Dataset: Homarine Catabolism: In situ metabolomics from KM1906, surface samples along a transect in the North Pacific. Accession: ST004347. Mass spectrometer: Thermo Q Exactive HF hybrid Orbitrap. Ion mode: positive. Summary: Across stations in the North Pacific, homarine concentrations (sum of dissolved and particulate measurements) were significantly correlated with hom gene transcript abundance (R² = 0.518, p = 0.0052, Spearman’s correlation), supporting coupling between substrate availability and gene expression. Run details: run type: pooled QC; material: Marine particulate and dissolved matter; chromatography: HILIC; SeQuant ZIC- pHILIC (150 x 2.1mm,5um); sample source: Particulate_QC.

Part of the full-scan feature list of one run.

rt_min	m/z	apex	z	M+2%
0.07	231.116	9.6e6	1	4
0.07	60.045	2.5e6	-	-
0.07	61.040	2.1e6	-	-
0.07	89.035	6.9e5	-	-
0.08	113.108	1.7e8	-	-
0.08	111.092	1.1e8	-	-
0.08	139.123	5.5e7	-	-
0.08	96.081	4.7e7	-	-
0.08	88.076	3.1e7	1	-
0.08	132.102	2.1e7	-	-
0.08	116.107	1.4e7	-	-
0.08	114.092	1.4e7	-	-
0.08	70.066	8.2e6	-	-
0.08	130.086	7.7e6	-	-
0.08	100.113	5.1e6	-	-
0.08	97.077	2.8e6	-	-
0.08	86.061	2.2e6	-	-
0.08	131.118	2.0e6	-	-
0.08	94.066	1.8e6	-	-
0.08	80.050	1.2e6	-	-
0.08	100.051	1.1e6	-	-
0.08	112.089	8.4e5	-	-
0.08	112.051	8.2e5	-	-
0.08	90.092	6.2e5	-	-
0.08	99.092	5.4e5	-	-
0.08	84.081	4.0e5	-	-
0.08	172.144	2.3e5	-	-
0.10	74.097	5.6e7	1	-
0.10	72.081	3.3e7	-	-
0.12	89.108	6.2e5	1	-
0.12	93.022	4.8e5	-	-
0.12	128.954	4.4e5	-	-
0.13	383.400	4.0e5	1	-
0.14	324.077	8.7e5	1	-
0.14	397.166	2.5e5	-	-
0.16	194.085	5.0e5	-	-
0.16	100.076	4.6e5	1	-
0.16	363.088	2.6e5	-	-
0.16	369.135	2.5e5	-	-
0.17	520.356	3.7e5	1	-
0.17	367.094	3.7e5	-	-
0.19	339.264	5.0e5	-	-
0.19	309.041	5.0e5	-	-
0.31	297.050	3.5e5	-	-
0.41	269.035	7.8e5	-	-
0.42	296.046	7.6e6	-	-
0.42	341.104	1.1e6	-	-
0.42	125.071	2.3e5	-	-
0.46	86.061	2.5e5	-	-
0.78	125.071	2.2e5	-	-
1.01	125.071	2.2e5	-	-
1.03	86.061	2.2e5	-	-
1.50	370.295	2.2e5	1	-
1.51	336.254	2.8e5	1	-
1.51	325.238	2.7e5	-	-
1.53	273.185	4.4e5	1	-
1.53	352.248	4.3e5	1	-
1.53	380.280	4.0e5	-	-
1.53	321.243	3.4e5	1	-
1.53	384.311	2.8e5	1	-
1.57	358.259	5.5e5	1	-
1.57	339.253	4.4e5	1	-
1.57	277.180	2.2e5	1	-
1.57	317.211	2.2e5	1	-
1.59	356.280	2.7e5	1	-
1.59	396.275	2.5e5	1	-
1.62	259.148	4.2e5	-	-
1.62	293.211	3.6e5	1	-
1.67	311.222	1.0e6	1	-
1.67	309.206	2.2e5	1	-
1.72	330.228	2.7e5	1	-
1.73	163.133	3.2e6	1	-
1.73	180.160	5.5e5	1	-
1.73	107.071	3.9e5	-	-
1.73	279.171	3.7e5	-	-
1.73	370.259	2.7e5	1	-
1.78	171.149	3.9e5	1	-
1.80	198.185	1.4e6	1	-
1.80	476.307	9.5e5	1	4
1.80	245.186	8.2e5	1	-
1.80	520.334	4.5e5	1	-
1.80	196.170	3.7e5	1	-
1.84	432.281	1.4e6	1	4
1.84	226.180	7.6e5	1	-
1.84	244.191	5.7e5	1	-
1.84	184.170	4.5e5	-	-
1.84	289.249	3.6e5	1	-
1.84	172.133	2.5e5	1	-
1.87	388.254	1.9e6	1	3
1.89	265.155	2.6e5	1	-
1.91	263.143	3.3e5	1	-
1.92	344.228	2.1e6	1	4
1.94	231.171	9.8e5	1	-
1.94	327.202	2.7e5	1	-
1.98	300.202	1.3e6	1	15
1.98	283.175	6.5e5	1	-
2.05	239.149	1.5e6	1	-
2.05	256.176	6.3e5	1	-
2.14	217.155	2.6e5	1	-
2.16	195.123	3.5e6	1	1
